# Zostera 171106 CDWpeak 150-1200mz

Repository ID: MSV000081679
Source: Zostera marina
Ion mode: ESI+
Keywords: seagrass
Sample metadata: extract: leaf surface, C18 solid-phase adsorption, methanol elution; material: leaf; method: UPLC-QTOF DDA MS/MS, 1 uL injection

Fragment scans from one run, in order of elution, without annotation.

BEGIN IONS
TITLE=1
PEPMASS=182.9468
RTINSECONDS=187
155.085 999
161.062 166
178.992 181
END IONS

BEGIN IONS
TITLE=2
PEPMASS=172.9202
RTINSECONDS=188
154.968 67
155.073 57
155.089 72
155.967 38
155.977 62
158.004 999
158.958 145
END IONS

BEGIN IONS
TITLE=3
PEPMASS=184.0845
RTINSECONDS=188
155.086 999
161.064 371
184.081 717
END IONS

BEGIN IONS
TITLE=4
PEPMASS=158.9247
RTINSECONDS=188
155.053 999
155.081 749
END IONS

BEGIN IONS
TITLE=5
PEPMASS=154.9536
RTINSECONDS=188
153.997 171
154.011 29
154.042 39
154.069 78
154.079 129
154.963 62
154.990 999
155.059 35
155.068 57
155.078 83
155.086 106
155.107 98
155.117 138
155.147 127
155.157 49
END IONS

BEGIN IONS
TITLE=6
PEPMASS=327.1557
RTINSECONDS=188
175.092 91
177.113 999
188.977 98
202.877 79
221.135 159
239.149 134
239.163 87
245.866 191
246.862 741
246.874 244
247.862 65
247.891 69
248.859 198
266.882 147
267.059 85
269.857 76
283.169 147
283.180 74
285.102 595
285.170 131
285.834 75
286.101 65
END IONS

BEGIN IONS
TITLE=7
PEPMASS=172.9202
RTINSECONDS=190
153.951 37
155.081 68
155.089 130
156.021 34
158.001 999
158.953 50
158.962 146
END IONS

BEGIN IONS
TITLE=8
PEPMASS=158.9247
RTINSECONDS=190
158.002 459
158.027 13
158.096 999
158.117 19
158.167 11
158.960 121
158.971 49
158.990 14
159.004 18
159.067 37
159.080 23
159.097 52
159.105 42
159.114 44
159.123 10
159.148 10
END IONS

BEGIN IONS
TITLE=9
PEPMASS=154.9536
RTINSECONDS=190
152.002 999
END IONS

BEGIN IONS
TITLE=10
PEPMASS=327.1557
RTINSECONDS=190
155.104 46
184.037 49
201.896 52
241.009 88
245.856 46
245.872 74
246.864 999
246.904 63
247.807 43
247.869 65
267.909 53
269.914 41
270.952 42
284.903 61
285.085 82
285.101 272
285.162 188
285.172 134
286.104 132
287.108 52
289.235 75
307.829 48
END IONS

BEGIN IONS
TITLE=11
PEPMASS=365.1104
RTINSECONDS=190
260.139 515
260.908 379
261.093 394
266.873 785
277.058 636
280.858 363
284.842 363
285.104 999
285.898 772
286.109 545
301.090 530
304.852 454
306.170 711
308.956 409
311.228 379
321.114 409
321.215 363
322.990 379
324.836 575
330.140 469
333.129 605
358.154 394
END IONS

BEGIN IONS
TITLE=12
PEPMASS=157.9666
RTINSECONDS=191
157.047 72
157.083 39
157.093 56
157.101 26
157.134 10
157.173 9
158.003 605
158.042 12
158.096 999
158.152 10
END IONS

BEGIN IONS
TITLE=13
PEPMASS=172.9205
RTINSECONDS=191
158.003 999
158.960 56
END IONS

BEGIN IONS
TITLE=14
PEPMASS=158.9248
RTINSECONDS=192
157.093 999
END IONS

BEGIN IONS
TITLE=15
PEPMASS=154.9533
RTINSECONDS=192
153.996 57
154.039 29
154.061 33
154.124 51
154.155 53
154.965 82
154.989 999
154.999 292
155.065 50
155.072 65
155.087 84
155.127 99
155.154 327
155.164 172
END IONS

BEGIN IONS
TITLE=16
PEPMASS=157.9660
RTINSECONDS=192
152.870 999
END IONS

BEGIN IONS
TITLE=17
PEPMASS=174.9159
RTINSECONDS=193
156.960 48
158.001 999
158.964 268
159.016 50
159.974 65
160.960 36
161.020 39
END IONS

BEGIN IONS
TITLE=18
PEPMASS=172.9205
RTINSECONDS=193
153.071 53
154.968 78
155.083 168
155.978 60
158.002 999
158.961 114
159.104 68
END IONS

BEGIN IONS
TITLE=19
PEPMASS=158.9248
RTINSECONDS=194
154.958 956
157.088 999
END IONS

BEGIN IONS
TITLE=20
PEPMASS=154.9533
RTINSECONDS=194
153.959 42
153.993 65
153.999 38
154.057 72
154.072 66
154.085 27
154.121 28
154.969 37
154.990 999
155.048 31
155.057 30
155.073 81
155.086 97
155.106 141
155.118 231
155.130 223
155.150 65
155.156 154
END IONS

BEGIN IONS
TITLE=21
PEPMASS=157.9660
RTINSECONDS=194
156.965 9
156.995 33
157.007 38
157.045 48
157.065 13
157.080 55
157.102 25
157.143 9
158.002 654
158.097 999
158.158 15
158.165 11
END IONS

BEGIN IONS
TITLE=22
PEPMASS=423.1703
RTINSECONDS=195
201.962 188
220.008 275
238.855 174
267.073 147
285.809 161
298.164 147
304.811 322
306.917 147
326.309 181
327.924 147
335.021 214
337.962 154
338.775 147
340.199 168
343.746 154
344.991 262
349.304 161
365.266 214
367.179 382
377.011 161
383.802 375
423.173 999
END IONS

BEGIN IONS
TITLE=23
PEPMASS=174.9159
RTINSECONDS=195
158.003 999
158.955 32
158.964 93
END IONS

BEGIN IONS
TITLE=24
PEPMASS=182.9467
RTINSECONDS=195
150.988 375
153.089 541
155.090 999
165.096 389
167.013 611
181.100 680
END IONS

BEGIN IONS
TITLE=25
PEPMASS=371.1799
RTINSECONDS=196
161.121 59
177.108 840
177.117 999
178.107 156
178.119 195
220.052 67
221.138 303
235.797 88
260.777 67
265.170 67
267.981 68
283.170 156
296.148 75
297.011 72
297.194 70
309.863 65
311.145 86
315.799 62
325.110 65
327.201 226
328.193 68
355.230 65
END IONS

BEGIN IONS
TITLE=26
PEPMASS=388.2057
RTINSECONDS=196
177.110 639
178.115 55
179.129 32
221.135 104
221.146 40
265.166 35
283.169 42
327.203 80
371.228 999
372.232 180
END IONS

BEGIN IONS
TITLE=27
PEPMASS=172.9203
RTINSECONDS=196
154.963 38
155.023 37
155.061 35
155.070 81
155.086 132
155.093 88
158.002 999
158.957 139
158.966 41
END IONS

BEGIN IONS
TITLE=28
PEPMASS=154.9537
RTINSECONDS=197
153.066 999
END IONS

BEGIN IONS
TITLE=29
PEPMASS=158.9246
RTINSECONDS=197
156.087 999
END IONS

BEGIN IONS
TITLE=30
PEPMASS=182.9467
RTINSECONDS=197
153.085 999
155.088 676
165.060 365
167.012 932
172.172 336
END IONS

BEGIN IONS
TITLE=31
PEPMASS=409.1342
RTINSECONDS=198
195.115 311
197.134 286
213.046 273
249.147 696
256.791 658
266.176 460
276.043 497
280.112 323
293.839 348
296.156 311
301.145 335
309.798 360
321.903 770
326.805 273
327.206 999
327.754 323
327.772 472
354.087 360
362.043 286
367.107 348
370.697 398
384.928 286
END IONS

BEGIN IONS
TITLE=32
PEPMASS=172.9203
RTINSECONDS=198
155.082 33
158.003 999
158.959 50
END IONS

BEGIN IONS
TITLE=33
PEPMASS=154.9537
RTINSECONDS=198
153.062 999
END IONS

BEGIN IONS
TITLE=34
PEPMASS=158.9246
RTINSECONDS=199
155.887 999
END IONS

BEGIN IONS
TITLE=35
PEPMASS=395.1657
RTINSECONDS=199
192.103 521
221.086 717
221.136 434
226.908 456
242.944 500
244.218 456
254.883 500
265.119 543
275.996 608
285.160 630
295.900 652
297.835 673
308.981 434
314.877 543
315.122 521
318.820 847
324.382 999
327.322 869
333.995 543
339.001 500
353.182 825
387.267 500
END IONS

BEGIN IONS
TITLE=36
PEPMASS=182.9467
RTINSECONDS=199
149.967 139
150.991 167
151.104 132
155.089 999
167.016 218
168.974 116
END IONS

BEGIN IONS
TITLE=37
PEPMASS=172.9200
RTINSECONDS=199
155.070 41
155.979 34
156.071 37
158.003 999
END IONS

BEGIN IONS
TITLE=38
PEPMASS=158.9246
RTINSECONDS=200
156.066 999
END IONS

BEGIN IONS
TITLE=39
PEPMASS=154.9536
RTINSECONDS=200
153.960 31
153.996 170
154.013 24
154.059 15
154.068 35
154.087 20
154.163 20
154.960 16
154.988 552
155.068 13
155.086 102
155.128 999
155.149 15
155.160 15
END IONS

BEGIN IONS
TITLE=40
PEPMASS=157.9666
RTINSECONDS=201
156.991 15
157.009 16
157.048 10
157.056 30
157.082 55
157.097 21
157.128 14
157.999 419
158.007 199
158.032 10
158.049 11
158.096 999
158.118 10
158.151 10
158.157 10
END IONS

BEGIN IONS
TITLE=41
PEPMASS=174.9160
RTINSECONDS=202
158.003 999
158.959 104
158.967 145
159.001 45
159.103 41
END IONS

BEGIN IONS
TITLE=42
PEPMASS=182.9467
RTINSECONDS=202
155.086 999
157.072 379
162.850 545
164.919 355
167.017 509
168.026 556
176.133 663
END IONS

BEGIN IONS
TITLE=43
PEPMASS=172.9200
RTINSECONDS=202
153.065 60
158.001 999
158.954 44
158.963 149
END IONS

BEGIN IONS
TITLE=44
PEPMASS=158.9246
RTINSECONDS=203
155.005 999
156.145 562
END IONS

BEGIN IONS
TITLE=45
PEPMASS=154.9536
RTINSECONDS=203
153.974 43
153.991 169
153.999 160
154.057 30
154.085 36
154.098 38
154.123 33
154.958 88
154.989 999
155.010 40
155.061 26
155.077 75
155.086 104
155.106 100
155.123 367
155.149 27
155.157 36
END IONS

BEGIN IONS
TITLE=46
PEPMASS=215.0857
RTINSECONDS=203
154.966 69
155.073 30
158.965 38
172.956 999
172.974 366
172.982 91
173.956 74
173.967 46
174.953 743
174.975 32
175.061 32
175.961 33
176.957 77
177.008 105
177.957 33
197.972 67
198.139 38
199.999 39
215.085 63
END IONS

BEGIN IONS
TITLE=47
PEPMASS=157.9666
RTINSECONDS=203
156.990 10
157.008 7
157.050 7
157.065 7
157.084 39
157.102 18
158.002 358
158.064 19
158.096 999
158.152 22
END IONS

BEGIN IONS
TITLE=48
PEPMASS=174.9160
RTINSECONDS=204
155.973 32
158.002 999
158.013 177
158.961 71
159.009 57
END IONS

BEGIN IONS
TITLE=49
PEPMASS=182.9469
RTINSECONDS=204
151.078 389
155.109 747
159.046 531
165.053 473
167.019 999
END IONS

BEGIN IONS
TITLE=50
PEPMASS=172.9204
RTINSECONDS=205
158.004 999
158.962 147
END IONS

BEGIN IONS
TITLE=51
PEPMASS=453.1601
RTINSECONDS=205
211.143 373
240.076 425
244.875 476
254.988 361
262.062 399
273.091 605
283.096 386
301.148 644
302.142 373
330.108 361
330.129 464
341.153 914
347.074 361
365.748 438
366.747 361
370.989 476
411.127 386
413.260 999
413.277 443
414.256 557
414.271 499
414.294 554
END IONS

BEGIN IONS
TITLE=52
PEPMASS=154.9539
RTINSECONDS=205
153.944 42
153.958 38
153.999 231
154.028 53
154.040 187
154.053 51
154.076 47
154.088 70
154.991 999
155.042 42
155.072 89
155.082 38
155.093 79
155.106 83
155.125 227
155.163 117
END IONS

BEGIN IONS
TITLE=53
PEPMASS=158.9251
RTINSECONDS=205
155.980 959
157.101 999
END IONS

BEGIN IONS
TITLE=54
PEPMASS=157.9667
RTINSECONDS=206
156.083 999
END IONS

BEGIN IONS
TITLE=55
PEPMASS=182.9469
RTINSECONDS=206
149.966 606
155.090 749
165.922 999
182.951 785
END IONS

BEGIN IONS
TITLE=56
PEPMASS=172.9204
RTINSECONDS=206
154.969 48
155.075 43
155.083 31
155.978 31
157.103 33
158.003 999
158.957 274
158.968 64
159.008 57
159.101 45
END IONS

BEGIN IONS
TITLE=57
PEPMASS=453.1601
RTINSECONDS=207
163.137 86
191.084 64
201.979 98
209.160 57
259.799 72
285.106 52
301.137 308
302.151 119
302.816 107
305.094 52
315.138 64
320.931 55
327.883 64
342.714 62
352.990 80
366.918 52
371.995 60
379.863 195
392.253 64
394.837 69
413.269 999
414.269 251
END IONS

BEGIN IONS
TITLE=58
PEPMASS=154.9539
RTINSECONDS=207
153.071 999
END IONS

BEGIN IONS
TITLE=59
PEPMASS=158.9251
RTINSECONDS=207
156.077 999
END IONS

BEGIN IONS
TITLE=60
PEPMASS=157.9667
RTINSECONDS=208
156.975 10
156.999 10
157.021 20
157.042 12
157.086 104
157.103 15
157.142 25
158.003 783
158.097 999
158.122 33
158.152 9
158.158 13
END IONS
